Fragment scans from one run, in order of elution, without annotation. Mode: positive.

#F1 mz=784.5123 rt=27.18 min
mz,intensity
77.986,4
90.977,29
158.964,51
207.998,5
226.951,100
294.940,4
526.845,4
594.836,8
662.823,4
712.798,8

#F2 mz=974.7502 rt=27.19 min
mz,intensity
158.964,6
226.951,31
294.939,5
362.926,51
430.913,100
498.901,32
566.889,20
634.876,6
656.776,4
690.771,5

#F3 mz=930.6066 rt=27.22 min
mz,intensity
211.903,24
211.923,46
211.944,49
211.956,80
211.967,25
702.704,45
742.696,21
770.689,100
810.680,24
838.677,22

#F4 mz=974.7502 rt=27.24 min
mz,intensity
122.000,6
211.893,7
211.914,29
211.945,97
211.957,100
211.978,7
240.251,6
519.731,6
649.719,6
782.943,8

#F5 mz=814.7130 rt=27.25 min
mz,intensity
88.912,87
140.089,88
158.938,95
234.927,88
310.669,84
425.935,94
521.748,87
646.537,100

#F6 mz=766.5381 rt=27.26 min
mz,intensity
211.902,23
211.919,100
211.936,37
211.949,77
211.959,68
211.970,17
212.000,8
269.268,7
588.532,7
666.925,7

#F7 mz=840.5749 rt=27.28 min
mz,intensity
528.778,21
546.740,3
546.788,100
608.742,7
626.754,15
644.764,31
712.969,6

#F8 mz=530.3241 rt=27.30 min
mz,intensity
68.061,6
111.065,5
186.161,5
211.911,22
211.936,24
211.945,14
211.955,100
211.967,30
313.273,5
495.438,8

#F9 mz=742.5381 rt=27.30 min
mz,intensity
222.207,4
396.247,3
425.840,4
474.770,3
528.779,57
546.788,100
608.685,4
608.743,7
610.963,4
712.812,13

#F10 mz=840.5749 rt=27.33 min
mz,intensity
60.071,4
65.067,4
134.892,4
209.960,5
236.879,4
528.777,24
546.788,100
644.765,23
712.152,16
838.223,4

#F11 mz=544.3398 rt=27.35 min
mz,intensity
57.969,5
65.011,4
65.092,4
80.878,4
180.980,5
187.123,5
211.766,46
211.779,100

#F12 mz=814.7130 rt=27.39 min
mz,intensity
104.107,4
181.976,4
211.943,24
211.956,100
240.979,5
335.187,5
393.345,4
407.275,4
464.437,5
563.241,5

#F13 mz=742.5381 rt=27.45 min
mz,intensity
62.896,6
63.025,6
63.053,7
135.145,6
198.052,7
199.137,6
211.950,100
211.963,63
528.778,22
546.788,53

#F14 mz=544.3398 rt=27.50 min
mz,intensity
186.813,6
211.769,100
211.782,88
248.783,6
351.181,6
398.275,6
494.090,6

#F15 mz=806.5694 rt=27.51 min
mz,intensity
62.984,4
63.063,5
67.904,3
152.944,4
211.943,15
211.955,100
218.943,26
454.349,4
478.274,4
607.364,4

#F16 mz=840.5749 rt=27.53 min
mz,intensity
88.102,6
137.065,6
211.946,61
211.959,100
401.037,6
528.777,8
546.789,70
604.763,5
619.473,6
644.764,12

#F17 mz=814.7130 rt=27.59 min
mz,intensity
67.921,89
70.893,93
85.975,90
149.887,96
161.834,86
280.325,87
295.869,87
319.903,89
670.638,100
762.924,94

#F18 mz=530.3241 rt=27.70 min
mz,intensity
179.160,7
211.949,85
211.962,100
244.936,7
335.355,7
338.051,7
339.251,7
494.792,8
495.440,10
527.312,7

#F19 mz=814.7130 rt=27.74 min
mz,intensity
93.016,94
131.011,100
201.130,72
233.025,88
237.174,77
284.022,91

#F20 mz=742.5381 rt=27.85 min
mz,intensity
63.063,4
116.010,4
117.880,3
209.061,4
211.954,100
242.301,3
528.778,15
532.310,3
546.788,25
650.725,4

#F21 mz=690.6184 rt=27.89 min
mz,intensity
108.911,4
211.946,100
211.959,29
238.127,5
244.014,5
275.077,5
299.311,4
358.060,5
393.111,4
489.351,5

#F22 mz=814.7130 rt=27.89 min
mz,intensity
70.892,100
70.915,80
74.010,83
116.059,75
116.837,71
154.805,69
169.979,80
198.969,80
370.315,75
631.018,79

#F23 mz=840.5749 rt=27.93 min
mz,intensity
153.120,7
211.945,100
211.958,75
271.180,7
364.023,7
455.150,7
546.789,49
546.828,7
644.764,8
687.906,8

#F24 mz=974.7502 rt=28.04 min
mz,intensity
211.951,100
252.745,3
285.871,4
287.685,3
365.306,4
411.948,4
628.388,4
864.713,4

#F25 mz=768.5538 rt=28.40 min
mz,intensity
56.066,5
62.978,5
211.946,36
211.959,100
376.849,21
381.319,5
452.527,5
474.825,15
482.217,6
537.865,5

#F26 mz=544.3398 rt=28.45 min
mz,intensity
107.937,5
211.768,100
211.781,71
231.082,6
310.955,5
351.157,6
418.994,6
505.580,7
520.224,6

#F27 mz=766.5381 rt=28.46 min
mz,intensity
81.995,4
98.872,4
137.952,4
147.026,4
211.942,19
211.954,100
223.019,4
387.935,4
489.134,4
603.429,4

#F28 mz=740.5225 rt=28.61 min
mz,intensity
67.038,5
77.881,5
116.118,5
211.944,47
211.957,100
237.054,5
533.526,5
706.927,5
729.258,6

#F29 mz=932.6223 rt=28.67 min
mz,intensity
146.938,5
182.138,6
211.945,51
211.958,100
328.374,6
399.958,6
473.823,5
540.775,6
638.747,8
855.232,6

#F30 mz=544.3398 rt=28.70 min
mz,intensity
65.064,5
73.877,5
81.041,5
102.036,5
135.000,5
211.766,50
211.779,100
343.069,6
370.299,5
444.986,6

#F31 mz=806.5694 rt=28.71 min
mz,intensity
63.002,6
63.084,6
211.949,100
211.962,56
218.943,26
236.266,7
288.157,5
408.712,7
414.803,8
778.605,6

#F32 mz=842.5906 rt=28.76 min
mz,intensity
63.073,4
80.939,4
94.076,3
211.941,13
211.953,100
276.314,3
482.533,3
511.521,4
536.056,4
801.658,4

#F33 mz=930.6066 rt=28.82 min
mz,intensity
65.958,4
110.103,4
128.869,5
210.078,4
211.945,32
211.957,100
238.770,5
504.255,4
781.154,4
826.774,4

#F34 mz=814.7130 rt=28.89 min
mz,intensity
121.068,87
175.980,82
203.236,82
404.125,90
460.807,100
562.536,88
601.856,93
660.928,85

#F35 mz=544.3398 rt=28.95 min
mz,intensity
62.945,3
211.774,100
319.390,4
498.199,4

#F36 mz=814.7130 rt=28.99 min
mz,intensity
97.133,6
211.946,100
211.959,47
271.826,5
285.299,6
345.681,5
347.333,5
582.225,5
679.179,5
767.301,5

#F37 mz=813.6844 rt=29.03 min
mz,intensity
70.944,5
184.792,5
211.944,54
211.957,100
268.994,5
274.884,6
277.898,5
366.281,5
439.848,5
774.582,6

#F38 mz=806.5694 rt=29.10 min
mz,intensity
72.983,6
144.078,6
169.058,5
211.946,55
211.958,100
218.943,25
337.172,6
414.803,20
443.245,6
512.780,9

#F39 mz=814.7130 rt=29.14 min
mz,intensity
82.047,71
84.894,74
193.998,88
244.922,81
259.235,75
336.099,83
404.033,100
588.413,76
654.561,87
656.326,88

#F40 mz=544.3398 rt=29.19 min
mz,intensity
76.922,5
156.977,4
179.081,5
211.769,100
211.782,46
233.778,5
338.321,5
418.266,5
534.374,5

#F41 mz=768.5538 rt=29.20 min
mz,intensity
74.894,4
80.026,4
211.946,25
211.959,100
217.862,4
376.850,31
394.859,6
474.826,28
588.353,6
651.839,5

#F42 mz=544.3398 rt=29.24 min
mz,intensity
67.888,4
74.007,4
88.918,3
211.765,13
211.777,100
298.026,4
533.070,4

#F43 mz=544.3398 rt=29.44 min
mz,intensity
65.074,4
75.001,5
211.772,100
211.785,21
251.838,5
320.907,4
408.455,4
453.036,5
493.471,4

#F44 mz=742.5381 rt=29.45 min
mz,intensity
63.051,4
128.869,3
211.946,15
211.958,100
216.912,4
218.021,4
263.930,4
546.530,5
681.863,5
684.338,4

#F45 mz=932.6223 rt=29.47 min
mz,intensity
85.033,4
185.056,4
211.950,100
211.963,25
268.711,5
540.771,17
638.747,9
732.238,5

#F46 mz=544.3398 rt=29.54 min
mz,intensity
63.009,7
63.029,10
63.076,7
73.025,7
194.054,7
211.950,100
211.963,95
335.070,7
374.351,7
463.999,7

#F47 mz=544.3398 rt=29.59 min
mz,intensity
107.988,5
147.882,5
156.132,5
211.768,59
211.781,100
256.223,6
324.375,5
502.300,6
508.520,6
528.541,6

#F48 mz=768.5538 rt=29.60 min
mz,intensity
63.029,6
69.912,6
77.873,5
211.948,100
211.961,68
376.848,63
394.859,11
411.678,6
474.826,55
582.662,7

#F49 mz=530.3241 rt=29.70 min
mz,intensity
54.935,4
63.052,5
151.936,4
153.997,5
154.820,5
211.950,38
211.963,100
359.206,18

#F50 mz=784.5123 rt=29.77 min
mz,intensity
171.794,7
183.235,7
211.948,100
211.961,60
245.093,6
378.462,6
392.821,53
484.765,6
490.793,6
516.234,7

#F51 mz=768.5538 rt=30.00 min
mz,intensity
137.093,4
211.946,14
211.958,100
249.145,4
253.009,4
341.244,4
376.848,57
394.859,6
474.825,41
516.405,4

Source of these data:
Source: Saccharomyces cerevisiae
Acquired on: Q Exactive
Material: yeast lipid extract spiked with target lipid standards
Method: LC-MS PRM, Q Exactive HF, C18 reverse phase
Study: MetaboLights MTBLS1376 - GNPS LipidCreator workbench to probe the lipidomic landscape - Targeted lipidomics analysis of S. cerevisiae to determine true and false identification
